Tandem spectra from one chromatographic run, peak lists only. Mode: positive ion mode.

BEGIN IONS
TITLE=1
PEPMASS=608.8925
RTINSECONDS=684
130.9850 8
134.9973 9
158.9593 13
183.0502 10
200.9490 100
201.9511 12
202.9450 8
206.7679 9
226.9480 34
227.9610 9
270.9763 20
294.9378 8
311.9176 7
329.1349 9
332.9551 9
336.9254 11
355.2394 9
367.8937 8
390.2098 8
401.9294 9
403.2511 8
511.5517 8
END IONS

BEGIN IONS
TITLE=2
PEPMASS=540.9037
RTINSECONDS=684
129.9863 26
158.9602 25
197.9773 11
200.9495 100
200.9878 11
201.9577 23
208.9455 11
226.9511 45
265.9627 45
267.0007 13
268.9392 19
285.1224 14
310.9081 11
336.9284 57
338.9264 13
363.9306 10
378.3422 13
379.9094 16
404.9016 15
407.2094 12
430.8990 10
502.5084 15
END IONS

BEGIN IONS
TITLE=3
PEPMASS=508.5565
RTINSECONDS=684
123.0413 34
158.9628 57
200.9539 26
209.0807 36
226.9454 100
230.9183 56
231.1270 33
243.9317 33
256.2654 31
263.0835 32
268.1271 28
272.9686 28
310.3048 43
367.8784 30
371.1570 34
372.1542 32
390.0604 40
406.8119 33
436.4015 45
469.3250 36
506.3229 32
506.6167 29
END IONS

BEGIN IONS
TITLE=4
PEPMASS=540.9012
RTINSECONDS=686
65.0675 13
129.9872 18
135.0002 15
158.9585 26
177.1528 13
197.9714 11
198.9780 14
200.9493 100
201.9507 11
202.9582 13
215.0681 11
226.9486 51
235.1286 10
244.9769 11
265.9554 11
277.1634 12
318.2034 10
382.1720 17
427.2281 12
439.2700 13
471.3485 12
473.2256 10
END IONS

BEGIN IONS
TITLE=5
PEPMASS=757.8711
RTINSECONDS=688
158.9630 25
226.9500 100
249.1433 16
265.9560 16
268.9567 19
282.8947 18
294.9368 17
330.2217 17
352.8906 16
362.9239 28
401.9563 19
420.8736 26
430.9085 76
433.7271 16
469.9200 16
488.8659 36
547.0395 17
548.9170 16
556.8412 16
566.8741 16
608.8665 23
634.8661 16
END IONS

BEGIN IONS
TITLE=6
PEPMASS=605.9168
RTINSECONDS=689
90.9768 15
158.9713 37
197.9837 20
200.9603 48
216.9249 19
218.9258 14
226.9586 49
235.1408 15
242.9379 14
244.9616 18
249.1669 17
265.9745 100
268.9560 16
269.9720 15
270.1061 17
270.2926 15
310.9062 16
354.9084 15
362.9467 15
382.3125 15
396.3867 21
404.9358 18
END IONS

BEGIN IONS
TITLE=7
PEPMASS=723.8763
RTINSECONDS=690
135.0637 18
158.9706 18
226.9612 100
271.0031 16
294.9422 33
336.9366 16
349.2471 16
362.9417 26
379.9370 17
387.9760 17
404.9320 17
449.9563 22
469.9413 17
476.0295 17
498.9321 32
537.9301 17
542.1312 17
587.6076 21
673.9260 16
698.8964 16
707.8272 16
721.6987 18
END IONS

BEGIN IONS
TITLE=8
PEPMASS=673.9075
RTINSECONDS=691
130.0073 13
158.9892 29
198.0083 17
200.9802 42
226.9866 100
227.9847 15
237.1294 14
265.9980 48
268.0029 12
277.0251 13
336.9773 21
352.2627 13
362.9909 16
367.0623 13
379.9759 12
427.3492 12
428.2590 12
430.9932 14
514.9755 12
560.6074 13
570.9611 21
573.2653 14
END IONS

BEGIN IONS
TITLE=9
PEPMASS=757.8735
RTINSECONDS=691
158.9889 29
200.9816 20
223.1659 16
226.9891 100
227.9877 18
249.1956 19
264.2107 17
266.0059 16
268.9683 17
294.9821 31
337.9872 19
339.0271 19
352.9504 21
362.9772 61
393.3636 17
395.2568 17
420.9459 29
430.9709 24
498.9746 17
595.0027 17
624.3399 22
676.9607 17
END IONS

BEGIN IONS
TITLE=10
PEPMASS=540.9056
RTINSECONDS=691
129.9994 15
158.9869 27
167.0993 12
175.9695 18
198.0026 22
200.9814 100
226.9806 25
227.9997 12
228.9956 12
265.9990 20
268.0296 11
268.9715 12
276.1313 11
276.7733 11
291.1676 17
336.9670 12
352.9541 15
370.8701 13
473.3482 10
498.3615 8
511.1772 12
538.6909 11
END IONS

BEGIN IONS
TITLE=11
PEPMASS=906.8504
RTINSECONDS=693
158.9649 12
216.9254 7
221.1136 7
226.9520 59
227.9576 7
242.9238 7
246.2152 7
294.9418 15
295.9365 7
312.9399 7
362.9239 57
363.9201 12
430.9152 100
431.9209 20
498.8997 36
499.9077 7
566.6967 7
566.8860 37
634.8699 36
702.8721 14
770.8519 10
905.3453 6
END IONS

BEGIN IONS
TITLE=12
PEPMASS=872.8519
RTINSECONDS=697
158.9724 24
226.9657 100
228.9692 13
265.9727 13
294.9474 17
362.9480 25
363.9349 14
392.9262 14
395.3127 15
409.1873 16
430.9439 40
431.9289 13
432.9433 16
498.9247 45
634.9179 20
641.1301 15
666.8641 17
669.1826 14
702.8970 37
761.0839 14
770.9152 14
838.8540 22
END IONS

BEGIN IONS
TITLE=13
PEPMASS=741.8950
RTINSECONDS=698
158.9726 38
160.9824 14
200.9629 27
226.9641 100
235.1389 13
265.9767 78
294.9545 29
333.9671 29
336.9450 22
362.9398 15
378.9179 15
401.9553 22
402.9649 18
404.9336 18
407.8920 18
430.9335 14
447.9232 14
469.9576 15
510.5966 13
527.9297 15
710.9355 14
738.6845 13
END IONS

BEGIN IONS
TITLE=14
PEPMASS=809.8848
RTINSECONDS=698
135.1054 12
150.1365 28
158.9725 12
197.9796 14
226.9649 100
227.9653 15
265.9731 39
266.9799 12
280.1729 14
336.7837 15
336.9530 21
336.9846 14
367.2090 13
400.9241 22
401.9514 15
404.9406 21
419.1063 15
430.9426 34
537.9366 14
566.9240 17
571.0484 12
583.8897 13
END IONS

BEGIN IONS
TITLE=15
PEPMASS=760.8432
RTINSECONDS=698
158.9741 25
200.9620 13
226.9633 100
265.9760 23
274.2085 16
286.9696 15
289.1687 15
294.9495 13
333.9590 16
336.9430 16
352.9143 20
353.9256 14
362.9503 17
404.9470 14
406.9520 14
422.9041 14
430.9402 21
461.9057 14
474.9812 16
503.0424 13
540.9150 13
608.8953 13
END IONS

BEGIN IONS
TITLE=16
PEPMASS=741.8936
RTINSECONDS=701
90.9837 16
158.9764 14
200.9696 23
201.9724 12
226.9715 24
228.9718 15
242.9451 15
251.1535 16
265.9868 52
269.1602 13
294.9727 23
336.9512 100
362.9587 17
391.0692 14
401.9832 25
402.9620 16
404.9490 21
430.9536 20
469.9668 13
498.9389 13
514.9358 14
627.3053 16
END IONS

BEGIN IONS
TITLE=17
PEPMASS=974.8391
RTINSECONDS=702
158.9855 12
174.9567 11
226.9768 97
336.9634 10
362.9704 31
364.9623 11
430.9624 100
483.0909 10
498.9552 64
556.9102 12
566.9551 72
567.0211 17
634.9504 82
635.9644 16
636.9399 13
702.9541 32
705.0071 11
741.9537 10
770.9359 28
839.9128 11
905.0939 11
907.5686 11
END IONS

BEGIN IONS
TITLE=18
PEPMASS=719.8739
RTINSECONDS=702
106.9597 18
158.9851 68
200.9733 19
226.9761 100
242.9590 37
243.9725 37
252.8961 19
265.9879 31
266.9949 23
294.9788 32
310.9501 20
311.9641 24
315.2503 18
362.9683 26
378.9515 25
379.9618 35
383.3572 21
430.9680 28
470.0070 18
491.1471 20
566.9476 20
717.6001 24
END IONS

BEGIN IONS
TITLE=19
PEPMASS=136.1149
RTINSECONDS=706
91.0622 6
94.0820 4
104.0616 4
106.0719 14
107.0783 7
109.0910 3
118.0702 4
119.0814 6
120.0882 31
121.0973 100
122.1020 12
123.0680 1
134.1077 10
END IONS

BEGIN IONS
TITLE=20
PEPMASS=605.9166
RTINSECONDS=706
129.9953 16
132.8394 15
142.9530 14
158.9746 28
193.1330 12
200.9664 100
216.9397 12
226.9702 73
235.1474 14
242.9464 16
243.9695 17
247.1038 19
264.9412 12
265.9844 49
298.9326 15
299.0944 11
310.9645 12
336.9523 35
362.9520 14
402.1176 16
515.9110 13
603.5776 15
END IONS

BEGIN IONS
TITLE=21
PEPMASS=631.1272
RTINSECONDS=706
90.9862 4
158.9761 18
193.0943 4
216.9397 4
226.9699 100
227.9727 4
243.9540 4
263.1591 4
264.2289 4
287.2123 4
294.9611 7
352.9305 7
357.1725 4
361.0194 4
362.9560 21
408.9150 5
420.9148 5
430.9506 7
431.9788 4
480.2182 4
498.9341 4
576.3913 5
END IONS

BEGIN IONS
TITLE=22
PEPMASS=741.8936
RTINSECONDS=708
90.9772 14
129.9855 17
158.9608 18
197.9826 27
200.9563 18
226.9506 100
265.7665 17
265.9608 37
266.9689 15
268.9491 32
270.9727 14
294.9367 19
301.2017 14
333.9454 16
336.9284 55
362.9277 40
379.8970 18
401.9442 37
413.2407 16
446.8881 14
498.8985 13
605.9088 20
END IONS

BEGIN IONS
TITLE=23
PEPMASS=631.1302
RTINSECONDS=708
90.9744 4
158.9640 26
216.9211 4
226.9504 100
226.9998 4
227.9572 3
254.8687 3
294.9410 10
347.1580 4
352.8883 4
354.9213 4
362.9198 8
420.8858 4
422.8812 3
430.9151 11
436.9019 3
457.2552 4
488.8939 3
509.1572 3
531.4641 5
556.7775 3
575.3192 3
END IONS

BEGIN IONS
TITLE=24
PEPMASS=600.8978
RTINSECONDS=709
129.9863 10
158.9639 40
212.0899 13
226.9529 100
227.9558 22
242.9226 12
265.9548 15
294.9454 16
297.1638 10
329.0416 10
353.0941 12
362.9292 74
363.9380 12
397.1529 11
403.3283 10
430.8413 12
430.9102 51
441.2307 11
498.9019 10
502.8941 12
562.9796 14
566.8890 10
END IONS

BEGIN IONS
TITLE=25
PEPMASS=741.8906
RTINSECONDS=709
129.9854 17
158.9680 47
200.9494 32
226.9485 100
227.9098 15
227.9595 16
234.1077 16
243.9442 25
265.9632 35
283.9276 15
336.9262 41
362.9278 20
379.9127 16
401.9318 23
403.9880 15
404.9079 28
404.9486 18
413.2004 18
430.9165 21
433.9203 16
522.6597 17
590.8271 15
END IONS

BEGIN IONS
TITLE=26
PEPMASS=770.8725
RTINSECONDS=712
158.9611 9
188.0369 5
226.9495 58
294.9395 11
295.9935 4
296.9359 4
362.1360 4
362.9239 82
363.9312 6
420.8878 5
430.9109 100
431.9151 7
498.9012 64
499.8962 13
566.6564 5
566.8890 43
567.8885 5
568.8745 5
570.8474 7
634.8794 18
640.1443 5
702.8691 8
END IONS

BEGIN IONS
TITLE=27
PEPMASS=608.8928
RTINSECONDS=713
123.0751 11
135.0044 11
158.9662 21
180.1065 14
197.9789 17
200.9505 100
201.9549 29
213.7930 11
226.9498 30
228.9518 12
244.9723 10
249.1547 14
265.9599 10
270.9696 11
300.0572 14
310.3063 13
311.3028 11
336.9276 39
379.9174 12
385.1802 13
413.2538 11
463.2935 17
END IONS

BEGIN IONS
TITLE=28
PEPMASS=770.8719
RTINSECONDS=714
158.9613 4
159.9688 3
226.9506 100
242.9165 7
265.9591 6
294.9398 21
295.9370 4
333.2145 4
336.9195 4
355.8940 3
362.9251 79
362.9966 3
363.9335 4
366.8997 3
430.9098 53
431.9164 13
432.9184 4
498.8916 17
524.8644 4
566.8757 7
634.8881 4
702.8619 5
END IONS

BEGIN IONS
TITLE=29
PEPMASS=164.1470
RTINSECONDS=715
119.0568 11
120.0766 21
121.0850 11
122.0923 5
133.0735 11
134.0954 58
135.1020 100
136.1070 22
137.9221 4
146.0964 10
148.1107 39
149.1179 38
162.1308 8
164.1444 18
END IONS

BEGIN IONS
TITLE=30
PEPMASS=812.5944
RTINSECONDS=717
94.0665 4
135.1050 4
150.1262 100
151.1309 14
152.1320 6
226.9505 11
242.9342 5
244.9301 4
265.9592 6
362.9279 7
363.9224 4
430.9161 7
469.9180 6
472.8913 5
498.8921 4
498.9206 6
538.9035 4
540.8790 4
605.9010 4
655.0552 4
673.8855 4
796.8242 5
END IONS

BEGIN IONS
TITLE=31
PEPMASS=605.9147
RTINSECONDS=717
129.9859 26
158.9637 68
175.9567 19
187.9608 15
197.9745 18
200.9518 100
218.1165 18
226.9520 58
230.9294 18
239.9622 15
243.9401 25
264.9258 16
265.9613 57
266.9608 27
298.9183 20
304.1992 16
327.1333 15
333.9429 16
336.9278 39
375.0545 13
441.3585 15
604.4117 15
END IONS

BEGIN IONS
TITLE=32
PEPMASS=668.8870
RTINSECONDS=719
48.9011 15
158.9628 50
226.9529 89
227.9454 15
228.9562 15
239.9287 15
294.9424 33
311.9230 18
319.1418 16
362.9271 100
364.9311 15
430.9136 98
431.9203 31
465.2087 18
495.1263 20
498.8979 16
566.8893 52
567.0753 15
567.9014 18
568.8871 21
598.8446 18
651.8718 18
END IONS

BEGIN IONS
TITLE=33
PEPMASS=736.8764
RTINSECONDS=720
61.9363 12
158.9635 24
226.9508 100
227.9646 11
327.0087 11
362.9275 42
363.9163 15
379.9166 11
396.8912 11
413.2747 14
430.9164 69
432.9156 12
447.9028 22
462.8731 12
463.9056 13
498.9015 19
499.9128 12
500.9100 17
566.9025 16
572.0446 11
634.8654 16
702.8156 12
END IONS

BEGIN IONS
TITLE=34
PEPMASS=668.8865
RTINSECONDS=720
158.9619 20
224.9659 8
226.9514 100
227.0004 7
227.9639 8
260.8707 9
265.9695 8
294.9330 19
329.2474 7
362.9255 24
364.9383 8
430.9127 48
431.9221 18
432.9092 8
496.3992 7
498.9012 28
499.9110 8
537.1918 7
566.8878 21
609.4295 8
631.0061 7
665.4579 8
END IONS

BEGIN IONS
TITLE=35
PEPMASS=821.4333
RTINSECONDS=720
129.9795 9
158.1503 10
158.9634 8
174.9346 8
200.9509 9
226.9513 30
256.9574 9
294.9400 8
362.9345 17
459.9419 9
498.8854 9
502.8719 15
538.9045 9
556.8951 9
566.9175 9
638.8594 9
661.5378 9
669.1921 10
685.4326 100
686.4337 32
687.4316 10
688.4603 9
END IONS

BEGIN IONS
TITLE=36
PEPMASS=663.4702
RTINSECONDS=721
158.9659 10
216.9234 12
226.9493 41
243.9380 11
310.2703 10
325.0574 10
352.8902 12
362.9288 13
373.1314 10
421.8932 10
447.8944 10
495.2679 35
496.2669 18
496.8028 13
497.2820 11
551.3265 100
552.3329 17
554.9664 12
580.3044 10
607.3962 35
608.3886 13
609.4399 13
END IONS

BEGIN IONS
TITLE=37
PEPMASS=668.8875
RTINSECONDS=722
158.9623 55
200.9598 9
226.9520 100
227.1868 8
227.9567 13
242.9231 9
244.9809 7
264.9307 9
294.9326 15
329.1470 8
362.9288 47
363.9361 12
430.9135 42
432.9319 9
472.8742 9
498.9027 19
566.8824 28
567.8741 9
610.4011 8
634.8756 13
637.9002 9
665.5584 8
END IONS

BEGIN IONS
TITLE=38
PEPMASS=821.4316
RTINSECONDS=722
160.9663 12
200.9428 12
226.9513 58
227.9483 12
265.9613 16
266.9755 13
270.9673 13
362.9290 11
394.9001 13
430.9187 17
498.9126 13
570.8611 15
583.8636 13
598.8365 12
605.9299 14
657.0320 13
685.4357 100
686.4448 41
686.6822 11
686.9638 12
687.4483 21
759.9568 11
END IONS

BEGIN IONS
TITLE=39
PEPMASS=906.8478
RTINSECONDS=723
226.9522 66
227.9572 8
228.9576 7
230.9615 7
244.9192 7
294.9363 17
362.9286 69
363.9284 7
364.9337 12
430.9165 100
431.9232 10
440.9442 7
498.9040 62
540.9091 7
565.0380 8
566.8939 58
626.9109 7
634.8729 20
702.8640 15
703.8777 8
838.8134 7
838.8520 9
END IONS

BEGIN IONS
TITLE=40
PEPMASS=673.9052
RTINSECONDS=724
107.9677 20
158.9625 44
200.9532 100
221.9773 17
226.9513 82
229.0544 17
242.9285 29
265.9665 89
266.9716 18
294.9404 24
305.1750 21
333.9591 15
336.9305 70
364.9254 16
378.8994 16
408.1615 17
430.9199 28
439.1659 21
511.9171 20
514.9069 15
565.1290 18
566.8934 16
END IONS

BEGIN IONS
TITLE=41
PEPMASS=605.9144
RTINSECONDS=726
129.9888 36
158.9682 26
174.9436 13
197.9728 12
197.9924 15
198.9737 13
200.9510 93
226.9510 100
242.9269 12
244.9260 12
249.1614 12
265.9620 62
266.9658 14
301.2176 12
307.1531 13
329.2424 14
336.9281 32
401.9572 16
404.9393 12
439.1625 12
441.1626 12
447.9043 13
END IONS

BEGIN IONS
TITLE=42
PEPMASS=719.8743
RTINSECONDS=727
158.9649 23
175.9478 11
203.0962 12
226.9533 100
227.9624 12
242.9284 18
244.9183 20
249.1800 13
265.9614 25
273.0722 11
294.2154 15
302.9814 13
362.9314 18
378.9020 25
401.9686 15
420.8800 13
430.8990 11
447.8970 13
465.2221 11
475.9882 11
587.5694 11
620.9461 13
END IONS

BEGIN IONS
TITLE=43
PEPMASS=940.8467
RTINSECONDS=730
158.9650 26
226.9534 100
278.1863 14
279.1930 11
362.9269 60
407.1434 11
430.9147 31
432.9166 11
488.8690 11
498.9077 15
566.8920 16
569.9346 13
597.8543 12
600.8118 17
634.8834 23
685.4539 13
702.8694 35
770.8524 13
771.8984 12
804.8497 12
828.8243 13
872.8594 13
END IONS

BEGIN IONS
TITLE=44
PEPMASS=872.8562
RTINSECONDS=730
158.9648 17
226.9504 100
244.0755 14
294.9332 26
295.1644 14
362.9328 28
363.9282 13
377.1992 15
415.2677 14
430.9198 62
431.9290 14
498.8956 16
566.9081 34
605.9253 14
634.8719 18
673.8768 16
708.9150 13
812.8471 14
829.3802 16
838.8377 16
869.7322 16
870.7616 14
END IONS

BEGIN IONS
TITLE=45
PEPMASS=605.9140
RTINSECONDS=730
128.9540 13
132.9877 17
158.9663 25
197.9702 18
200.9527 43
216.9262 16
226.9510 63
243.9463 14
265.9627 100
268.9648 16
300.9160 13
336.9292 31
336.9852 14
362.9289 18
398.1978 15
401.2656 16
401.9476 12
404.9242 14
466.2374 13
535.3221 12
547.3427 12
557.3992 12
END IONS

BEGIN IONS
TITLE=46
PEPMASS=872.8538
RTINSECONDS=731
87.0085 10
226.9526 100
294.9362 31
329.2443 11
362.9268 30
378.9207 12
396.9670 11
430.9112 54
498.9026 20
531.3640 12
540.9030 13
567.9080 11
570.8560 12
604.8521 10
619.5063 13
634.8882 22
668.8481 10
694.8835 10
702.8551 14
770.8615 23
838.8055 13
838.8652 11
END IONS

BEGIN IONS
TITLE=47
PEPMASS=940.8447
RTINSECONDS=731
226.9521 100
227.9552 14
270.9802 12
294.9370 25
317.1691 14
351.2383 13
362.9187 30
430.9137 53
469.9269 13
490.8682 12
498.8938 46
556.8582 13
566.8884 20
634.8754 26
669.1415 12
673.8810 13
741.8856 12
770.8220 13
772.9705 22
839.8203 14
871.9119 13
872.8680 19
END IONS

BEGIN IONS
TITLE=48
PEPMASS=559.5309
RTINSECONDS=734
90.9714 24
132.9871 23
158.9643 100
171.0629 25
179.0596 22
197.1097 17
216.9221 40
217.9319 24
226.9502 69
276.9319 20
299.9076 24
301.2118 21
308.9146 20
310.7889 20
331.8885 19
350.9727 19
364.9531 17
366.8947 29
393.2829 23
415.2495 21
481.2884 20
498.3515 18
END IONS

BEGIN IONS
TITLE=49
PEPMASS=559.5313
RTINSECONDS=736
135.0051 20
135.0768 21
140.9663 15
148.9326 15
158.9632 41
216.9104 17
216.9309 27
218.9200 16
221.0778 29
226.9503 100
235.1284 18
237.1530 18
259.1147 20
287.0812 18
298.9204 18
299.9209 18
347.1238 18
357.1436 17
374.9973 21
420.8726 17
516.3259 19
557.4511 23
END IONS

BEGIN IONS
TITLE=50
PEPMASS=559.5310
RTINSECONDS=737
129.9858 18
158.9615 33
174.9445 16
178.1043 18
193.0840 18
208.1484 18
216.9234 15
217.9343 15
218.9168 21
226.9480 100
231.9346 17
243.9339 23
276.9242 17
277.1829 18
298.9295 15
313.0728 16
352.8871 19
375.2011 15
420.8870 18
485.3518 14
491.5581 16
557.4307 32
END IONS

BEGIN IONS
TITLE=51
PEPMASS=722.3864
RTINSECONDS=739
158.9612 14
192.0729 13
200.9527 21
226.9503 100
265.9656 15
294.9313 11
311.9290 17
351.2435 13
362.9183 14
391.2081 12
397.2381 11
400.4217 14
404.9145 16
430.9039 23
447.8974 23
450.9086 13
542.8776 13
608.8669 24
634.8632 15
685.4425 17
686.4477 12
702.8815 13
END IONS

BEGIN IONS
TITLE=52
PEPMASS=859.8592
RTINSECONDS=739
158.9615 23
200.9529 17
226.9509 100
242.9369 14
362.9283 46
363.9168 14
379.9223 14
404.9305 15
420.8756 16
430.9084 38
431.8807 16
431.9138 14
438.9322 16
448.9262 15
469.9086 18
472.8794 21
498.8918 36
515.9033 17
566.8981 22
583.8690 16
605.8887 18
634.8832 14
END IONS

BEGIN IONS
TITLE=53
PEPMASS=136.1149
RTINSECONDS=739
79.0488 7
92.0638 5
93.0550 6
94.0509 7
94.0644 6
102.9935 7
103.0521 3
105.9410 5
106.0640 29
107.0686 7
108.0691 6
108.0778 4
115.0562 5
117.0115 3
118.0702 5
119.0733 7
120.0799 30
121.0868 100
122.0899 5
122.1408 2
123.0002 5
134.0940 24
END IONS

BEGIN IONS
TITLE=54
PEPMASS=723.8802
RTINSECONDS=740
120.0035 18
197.9720 16
200.9569 16
226.9498 100
264.2033 19
265.9572 34
270.9781 15
295.9521 18
362.9216 28
393.2952 17
397.1503 16
401.9400 23
404.9225 17
430.9101 53
499.9051 16
522.8929 16
540.9311 18
566.9085 18
608.8760 29
663.4698 21
685.4374 73
721.4654 17
END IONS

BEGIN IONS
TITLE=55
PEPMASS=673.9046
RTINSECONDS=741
158.9664 26
200.9523 69
226.9510 100
243.9330 11
265.9587 46
268.9666 15
269.1266 13
294.9273 18
299.1169 12
325.1589 14
336.9281 20
362.9245 14
371.1589 11
401.9399 10
420.9031 15
430.9061 22
438.1810 12
470.9240 14
503.4616 12
504.8737 11
515.9163 13
566.8967 12
END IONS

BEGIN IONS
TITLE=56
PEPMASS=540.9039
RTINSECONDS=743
106.9489 14
129.9846 29
135.0158 10
158.9651 25
189.0884 11
197.9735 9
200.9511 100
201.9529 12
206.9918 14
226.9496 46
227.9528 13
236.9798 13
243.0538 11
243.9327 25
265.9654 10
270.9708 11
282.2708 13
295.1404 11
336.9192 15
337.0616 16
362.9303 13
475.3129 12
END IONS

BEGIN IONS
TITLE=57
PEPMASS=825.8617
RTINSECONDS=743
158.9633 22
226.9519 100
362.9212 22
406.9338 14
420.8879 29
430.9104 50
472.8819 16
498.8905 24
534.2296 14
537.9252 24
552.9518 15
556.8512 40
605.9329 24
624.8373 30
670.6077 15
678.8999 16
702.8639 21
744.8161 15
760.8185 14
761.3864 15
763.8322 15
772.8130 16
END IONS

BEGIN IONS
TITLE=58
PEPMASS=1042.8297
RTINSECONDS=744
158.9618 21
174.9332 23
226.9499 79
227.9591 26
228.9608 23
294.9417 19
362.9204 98
378.9016 22
382.3651 19
430.9085 100
431.9029 19
498.9050 31
566.8827 52
567.8671 24
567.8965 20
634.8725 87
635.8723 35
702.8514 93
770.8474 63
826.8340 20
838.8470 45
1012.5583 24
END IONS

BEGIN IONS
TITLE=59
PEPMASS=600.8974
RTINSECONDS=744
158.9625 33
216.9209 7
226.9503 100
228.9457 7
242.9175 7
263.1297 6
266.9695 9
273.1705 6
277.1353 8
294.9372 24
362.9234 27
420.8744 7
430.9187 34
431.9157 8
493.2430 6
498.8986 17
499.8921 8
535.3116 7
562.4368 7
566.8017 7
566.8904 11
567.8942 6
END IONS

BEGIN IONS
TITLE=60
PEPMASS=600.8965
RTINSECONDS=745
158.9616 32
226.9518 93
227.9508 10
228.9626 10
233.0693 9
244.0705 13
294.9405 32
295.9507 11
302.9748 9
333.9499 9
362.9249 68
363.0153 10
394.8973 10
430.9140 100
431.9272 17
498.9197 21
557.5312 11
566.8894 31
568.8842 9
592.8820 11
598.3653 12
599.3738 9
END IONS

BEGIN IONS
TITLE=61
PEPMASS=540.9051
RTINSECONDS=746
129.9834 28
132.9821 17
135.0039 27
158.9649 25
200.9521 100
223.0762 16
226.9501 84
243.9430 17
260.1241 13
265.9601 32
266.9653 17
267.9707 19
270.9745 19
336.9225 70
338.9291 17
362.9266 16
379.9224 16
382.2107 18
404.9095 16
404.9200 24
515.9088 16
539.3408 21
END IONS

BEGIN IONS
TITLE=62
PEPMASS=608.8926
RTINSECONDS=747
129.9854 16
158.9621 40
200.9516 100
226.9501 57
242.9277 17
251.0825 13
263.1607 15
265.9651 52
266.9712 32
268.9343 21
270.9799 15
271.1235 14
310.9115 15
336.9264 36
363.9270 14
379.9081 14
405.2563 15
432.9168 21
508.3170 14
544.8613 14
606.6331 14
607.3413 15
END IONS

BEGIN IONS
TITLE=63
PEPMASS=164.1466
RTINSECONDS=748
48.0670 10
93.0717 10
109.0826 10
117.0555 8
120.0780 34
121.0839 14
122.1000 10
128.9652 9
133.0862 11
134.0974 79
135.1042 100
136.1061 34
136.1481 6
137.1764 4
147.1051 10
148.1141 12
149.1178 14
164.1504 7
END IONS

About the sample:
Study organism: Scleractinia
Instrument: maXis
Preparation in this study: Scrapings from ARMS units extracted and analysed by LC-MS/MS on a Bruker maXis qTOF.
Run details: method: maXis qTOF LC-MS; material: ARMS unit scrapings; setting: coral reef with pH gradient, Papua New Guinea
Study: Papua New Guinea pH gradient ARMS
